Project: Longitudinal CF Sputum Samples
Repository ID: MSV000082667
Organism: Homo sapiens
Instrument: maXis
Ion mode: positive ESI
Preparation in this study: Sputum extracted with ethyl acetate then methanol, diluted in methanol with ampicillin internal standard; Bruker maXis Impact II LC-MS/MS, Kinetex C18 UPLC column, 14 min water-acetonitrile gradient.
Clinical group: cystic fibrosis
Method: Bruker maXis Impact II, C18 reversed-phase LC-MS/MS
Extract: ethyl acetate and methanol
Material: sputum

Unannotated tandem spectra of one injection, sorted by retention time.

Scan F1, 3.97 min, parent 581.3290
<peaks>
579.7507; 999
581.3348; 496
129.1000; 259
175.0858; 224
233.1452; 214
353.1800; 178
226.1208; 150
368.1563; 149
575.6608; 147
518.3384; 131
504.6141; 130
557.8004; 127
320.1229; 123
522.9568; 122
</peaks>

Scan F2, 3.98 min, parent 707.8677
<peaks>
415.2542; 999
707.8644; 993
583.7863; 529
640.3270; 464
562.3279; 353
416.2563; 343
640.8254; 341
649.8329; 275
649.3251; 269
584.2878; 235
231.1673; 223
501.2669; 220
641.3400; 220
592.7859; 205
</peaks>

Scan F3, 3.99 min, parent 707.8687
<peaks>
415.2543; 999
707.8680; 923
640.3243; 477
640.8312; 403
583.7759; 306
416.2599; 266
592.7863; 264
86.0953; 244
430.1528; 207
562.3253; 186
706.3666; 186
584.2865; 184
231.1696; 165
500.7485; 165
</peaks>

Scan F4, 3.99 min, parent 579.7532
<peaks>
579.7531; 999
523.2056; 186
86.0945; 115
233.1502; 94
473.6975; 94
514.7071; 92
159.0846; 90
575.6533; 85
450.6674; 83
523.7122; 77
219.1439; 73
465.1989; 72
231.1679; 66
198.0875; 65
</peaks>

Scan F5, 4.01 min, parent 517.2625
<peaks>
215.1383; 999
398.1770; 823
132.1008; 721
235.1190; 604
120.0791; 500
293.1096; 379
287.1339; 243
265.1149; 241
233.1529; 237
279.1728; 224
231.1685; 217
459.2326; 211
245.1859; 206
477.2450; 187
</peaks>

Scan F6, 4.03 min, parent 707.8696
<peaks>
415.2525; 999
707.8676; 613
640.3240; 318
583.7807; 297
231.1681; 276
562.3207; 270
413.2400; 229
640.8204; 200
584.2848; 191
280.1631; 174
416.2604; 174
593.2834; 171
576.3017; 154
649.3306; 153
</peaks>

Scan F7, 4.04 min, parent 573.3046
<peaks>
201.1226; 999
497.2742; 454
169.0961; 245
229.1130; 224
129.1032; 218
228.1329; 214
330.1602; 202
183.1124; 196
497.9399; 184
136.0747; 176
443.2541; 167
243.1361; 166
229.1570; 164
141.1004; 163
</peaks>

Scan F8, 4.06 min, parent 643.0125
<peaks>
263.1370; 999
229.1529; 393
86.0938; 304
585.3068; 237
586.3073; 187
643.0170; 185
413.2369; 175
342.2014; 165
201.1278; 160
264.1371; 140
374.1719; 138
169.1367; 134
229.1192; 130
538.5884; 127
</peaks>

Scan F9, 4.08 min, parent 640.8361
<peaks>
263.1354; 999
229.1503; 248
293.1137; 196
323.1694; 175
585.3018; 172
264.1411; 148
233.1301; 146
384.2211; 139
413.2378; 131
638.3865; 126
638.3096; 122
86.0934; 112
467.2840; 112
638.8854; 101
</peaks>

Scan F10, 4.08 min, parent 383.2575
<peaks>
304.2148; 999
115.0851; 381
305.2156; 303
83.0459; 258
303.1641; 236
363.0369; 215
336.1515; 206
186.1494; 204
371.1487; 204
319.2243; 200
309.1110; 199
97.0655; 193
346.2319; 186
360.2866; 186
</peaks>

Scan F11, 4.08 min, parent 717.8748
<peaks>
263.1368; 999
585.3018; 272
264.1380; 243
586.3122; 185
318.1420; 91
229.1443; 80
226.1182; 77
212.1407; 72
248.1119; 67
559.2734; 63
277.1323; 62
229.1165; 61
623.0045; 61
586.2653; 60
</peaks>

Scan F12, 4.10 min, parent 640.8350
<peaks>
263.1391; 999
229.1527; 196
585.3160; 171
586.2968; 146
159.0891; 105
264.1489; 93
397.7205; 91
568.2745; 86
431.7224; 84
247.1386; 81
226.1137; 80
287.1833; 80
120.0754; 74
472.2187; 74
</peaks>

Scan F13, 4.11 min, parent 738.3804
<peaks>
463.2527; 999
120.0784; 294
159.0897; 263
464.2578; 255
229.1516; 253
399.2184; 242
187.1054; 239
276.1289; 230
235.1123; 204
229.1151; 186
136.0731; 165
279.1642; 159
342.2004; 154
607.2894; 153
</peaks>

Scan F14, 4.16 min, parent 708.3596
<peaks>
415.2510; 999
562.3275; 407
231.1694; 352
640.8121; 331
430.1578; 318
641.3108; 263
563.3231; 254
120.0784; 239
298.1752; 204
212.1385; 204
280.1640; 201
416.2555; 191
167.0817; 172
706.3568; 164
</peaks>

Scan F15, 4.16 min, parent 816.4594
<peaks>
816.4651; 999
501.2442; 416
315.1653; 388
297.1536; 360
615.3299; 338
428.2534; 254
272.1717; 252
614.3273; 249
586.3312; 242
596.3179; 229
517.2967; 210
300.1677; 208
410.2424; 205
483.2327; 203
</peaks>

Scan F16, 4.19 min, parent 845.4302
<peaks>
845.4291; 999
843.8771; 924
843.3755; 811
843.6246; 790
843.1221; 497
415.2531; 460
562.3171; 207
786.9051; 103
836.9346; 96
787.3924; 90
778.3943; 86
842.7467; 85
416.2532; 75
563.3365; 74
</peaks>

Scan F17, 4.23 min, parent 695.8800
<peaks>
357.1743; 999
428.2106; 982
258.1064; 547
527.2826; 510
265.1538; 447
329.1801; 372
240.0956; 288
429.2122; 283
563.8054; 264
393.2449; 240
242.1846; 217
529.2645; 177
564.3207; 164
613.8361; 162
</peaks>

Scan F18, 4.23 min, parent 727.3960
<peaks>
187.1423; 999
215.1368; 615
727.3979; 284
330.1667; 151
129.1040; 127
721.3986; 106
216.1422; 102
188.1472; 87
377.1467; 83
658.3830; 82
189.1480; 80
591.5870; 80
671.3241; 73
724.3892; 73
</peaks>

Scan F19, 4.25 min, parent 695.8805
<peaks>
428.2105; 999
357.1741; 991
258.1093; 755
265.1519; 422
329.1806; 378
527.2830; 312
240.0969; 307
613.3332; 253
393.2467; 249
563.8093; 247
129.1011; 210
506.3382; 206
120.0768; 205
394.2541; 202
</peaks>

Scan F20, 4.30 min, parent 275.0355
<peaks>
158.9750; 999
238.0537; 652
202.0770; 638
203.0849; 572
240.0542; 338
122.9983; 327
160.9722; 275
239.0551; 270
159.9818; 115
204.0847; 108
237.0426; 96
132.9580; 89
115.0525; 80
200.9682; 69
</peaks>

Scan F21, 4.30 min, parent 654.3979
<peaks>
342.2000; 999
441.2630; 428
229.1165; 349
201.1200; 301
434.2701; 261
343.2021; 202
263.1337; 156
230.1184; 121
441.3044; 83
157.1377; 79
120.0785; 74
434.7779; 71
435.2716; 70
539.5923; 69
</peaks>

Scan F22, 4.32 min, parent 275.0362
<peaks>
158.9746; 999
160.9719; 469
203.0828; 408
202.0773; 319
240.0538; 212
238.0529; 201
128.0607; 159
239.0563; 120
129.0683; 114
122.9976; 111
204.0961; 85
152.9336; 68
159.9820; 67
219.0701; 67
</peaks>

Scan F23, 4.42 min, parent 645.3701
<peaks>
645.3678; 999
229.1541; 833
580.3225; 139
120.0833; 138
230.1626; 131
452.2518; 117
643.3228; 109
216.1002; 106
574.6216; 95
425.7793; 93
517.7950; 92
340.6987; 89
211.1459; 85
343.2676; 85
</peaks>

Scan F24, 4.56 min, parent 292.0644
<peaks>
158.9749; 999
160.9721; 665
159.9776; 175
122.9973; 124
129.0701; 87
238.0547; 82
162.0191; 77
240.0642; 56
128.0591; 45
205.1044; 35
124.9925; 34
93.0695; 30
241.0672; 29
161.9749; 29
</peaks>

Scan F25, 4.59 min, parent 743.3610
<peaks>
743.3621; 999
246.0912; 480
564.3070; 261
333.1231; 254
734.3479; 214
734.8565; 195
480.1937; 180
470.2251; 148
218.0935; 139
740.3564; 136
120.0794; 131
104.0545; 128
434.1782; 126
171.1410; 121
</peaks>

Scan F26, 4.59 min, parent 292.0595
<peaks>
158.9749; 999
160.9725; 463
129.0680; 130
122.9985; 101
159.9761; 87
128.0624; 80
238.0525; 70
204.0930; 52
205.0969; 42
161.9737; 33
124.9946; 30
91.0496; 29
240.0459; 28
162.0187; 21
</peaks>

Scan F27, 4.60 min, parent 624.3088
<peaks>
622.0305; 999
247.1112; 138
235.1036; 89
120.0799; 66
621.6252; 63
213.1635; 57
550.2728; 52
575.8495; 46
593.5853; 45
377.9903; 45
515.5800; 42
618.5444; 41
187.1577; 41
618.6938; 41
</peaks>

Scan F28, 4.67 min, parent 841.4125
<peaks>
841.4104; 999
276.1139; 386
797.8896; 285
448.2198; 245
797.3947; 240
832.8896; 236
796.8903; 235
704.3708; 214
745.3765; 197
348.1497; 187
735.7154; 186
532.1343; 177
540.2769; 176
754.1591; 173
</peaks>

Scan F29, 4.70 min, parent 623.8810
<peaks>
622.0289; 999
187.1421; 104
215.1382; 86
621.3530; 59
619.6221; 36
581.5083; 36
612.3984; 34
538.9747; 32
561.8198; 31
574.3221; 30
620.3599; 29
84.0448; 28
620.5453; 27
551.2757; 26
</peaks>

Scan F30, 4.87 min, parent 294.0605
<peaks>
158.9750; 999
160.9721; 668
162.9698; 150
129.0706; 122
128.0617; 77
122.9975; 72
161.9729; 63
159.9823; 51
134.9551; 36
130.0693; 27
124.9946; 27
198.9821; 26
205.0969; 25
132.9623; 21
</peaks>
